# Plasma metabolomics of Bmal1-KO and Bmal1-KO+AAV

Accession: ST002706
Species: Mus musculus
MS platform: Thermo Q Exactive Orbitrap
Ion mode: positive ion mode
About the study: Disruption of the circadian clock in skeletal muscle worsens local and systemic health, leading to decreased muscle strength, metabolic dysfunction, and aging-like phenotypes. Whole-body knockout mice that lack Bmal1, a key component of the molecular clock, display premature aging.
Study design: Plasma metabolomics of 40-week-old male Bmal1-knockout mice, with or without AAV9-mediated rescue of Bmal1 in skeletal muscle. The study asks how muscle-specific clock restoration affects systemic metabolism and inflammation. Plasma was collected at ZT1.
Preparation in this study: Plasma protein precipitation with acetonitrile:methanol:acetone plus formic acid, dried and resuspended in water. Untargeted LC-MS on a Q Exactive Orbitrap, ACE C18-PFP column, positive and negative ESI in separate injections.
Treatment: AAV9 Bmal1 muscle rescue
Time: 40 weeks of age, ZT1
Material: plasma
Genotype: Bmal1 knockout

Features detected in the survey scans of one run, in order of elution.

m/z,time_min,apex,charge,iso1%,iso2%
81.521,11.67,4.7e5,-,-,-
151.075,11.69,4.4e5,1,10,-
175.111,11.69,1.2e5,1,13,-
316.247,11.72,2.2e5,1,18,-
81.521,11.74,3.8e5,-,-,-
137.132,11.77,8.7e5,1,11,-
81.070,11.78,2.8e5,1,8,-
295.225,11.78,2.2e5,1,19,-
257.174,11.78,1.2e5,1,18,-
145.122,11.79,5.3e5,1,9,-
289.236,11.79,5.3e5,1,18,-
73.065,11.79,3.1e5,-,-,-
353.229,11.79,1.8e5,1,20,-
331.247,11.80,5.6e5,1,20,-
313.236,11.80,1.6e5,1,21,-
272.185,11.80,1.3e5,1,15,-
81.521,11.80,3.8e5,-,-,-
255.158,11.81,3.1e5,1,15,-
213.148,11.81,1.5e5,1,12,-
473.325,11.82,1.6e5,1,34,-
225.148,11.83,1.7e5,1,17,-
348.201,11.83,1.2e5,1,22,-
81.521,11.86,4.0e5,-,-,-
560.333,11.86,3.4e5,1,32,7
242.174,11.86,1.4e5,1,16,-
104.107,11.87,6.0e5,1,5,-
167.012,11.87,5.5e5,-,-,-
584.333,11.88,1.8e5,1,40,-
81.521,11.90,3.4e5,-,-,-
254.174,11.91,2.8e5,1,16,-
81.521,11.92,3.9e5,-,-,-
237.148,11.94,1.5e5,1,16,-
245.116,11.94,2.7e5,1,18,-
378.239,11.95,1.4e5,1,27,-
304.174,11.96,2.3e5,1,16,-
309.130,11.96,1.2e5,1,18,-
331.226,11.96,2.4e5,1,23,-
113.060,11.96,2.2e5,1,6,-
471.346,11.98,1.1e5,1,31,-
81.521,11.99,3.8e5,-,-,-
199.169,12.00,8.6e5,1,13,-
221.152,12.00,2.9e5,1,16,-
214.089,12.04,3.2e5,1,13,-
81.521,12.05,3.6e5,-,-,-
365.265,12.05,1.3e5,1,20,-
121.101,12.06,2.8e5,1,9,-
167.106,12.06,2.1e5,1,10,-
367.331,12.08,5.6e5,1,24,-
389.313,12.09,1.3e5,1,23,-
151.035,12.10,2.4e5,-,-,-
81.521,12.10,3.6e5,-,-,-
296.255,12.11,6.0e5,1,18,-
211.132,12.11,1.2e5,-,-,-
229.179,12.12,2.8e5,1,13,-
241.179,12.12,1.8e5,1,15,-
259.190,12.13,4.1e5,1,14,-
81.521,12.13,3.7e5,-,-,-
169.158,12.14,7.6e5,1,13,-
172.169,12.15,1.5e5,1,11,-
155.143,12.17,1.8e5,1,10,-
215.164,12.18,1.6e5,1,14,-
253.143,12.19,1.9e5,1,15,-
387.179,12.19,1.2e5,1,25,-
81.521,12.22,3.4e5,-,-,-
209.189,12.23,1.5e5,1,17,-
229.179,12.23,1.2e5,-,-,-
290.268,12.24,6.0e5,1,18,-
156.042,12.24,4.5e5,1,6,-
183.138,12.24,1.9e5,1,13,-
181.085,12.24,2.4e5,1,10,-
219.137,12.24,2.1e5,1,18,-
277.179,12.25,2.1e5,1,20,-
81.521,12.25,3.9e5,-,-,-
111.519,12.25,2.8e5,-,-,-
185.153,12.27,5.5e5,1,12,-
167.143,12.27,2.2e5,1,14,-
223.169,12.30,1.8e5,1,16,-
311.184,12.31,5.6e5,1,17,-
293.208,12.31,1.2e5,-,-,-
123.117,12.32,1.9e5,1,10,-
281.137,12.32,1.2e5,1,17,-
302.214,12.33,6.1e5,1,18,5
227.200,12.33,1.7e5,1,11,-
209.153,12.33,2.6e5,-,-,-
153.127,12.34,1.1e6,1,11,-
135.117,12.34,2.1e5,1,9,-
502.292,12.36,3.5e5,1,30,6
315.252,12.39,2.0e5,1,20,-
279.231,12.39,1.8e5,1,20,-
337.234,12.39,1.3e5,1,19,-
81.521,12.39,3.7e5,-,-,-
297.241,12.39,1.9e5,1,21,-
478.292,12.44,1.3e5,1,25,-
337.272,12.45,2.6e5,1,22,-
272.257,12.46,3.0e5,1,19,-
181.158,12.49,1.5e5,1,15,-
327.007,12.50,7.3e5,1,9,98
331.001,12.50,2.2e5,1,9,12
603.292,12.50,1.7e5,1,34,-
250.999,12.50,1.4e5,-,-,-
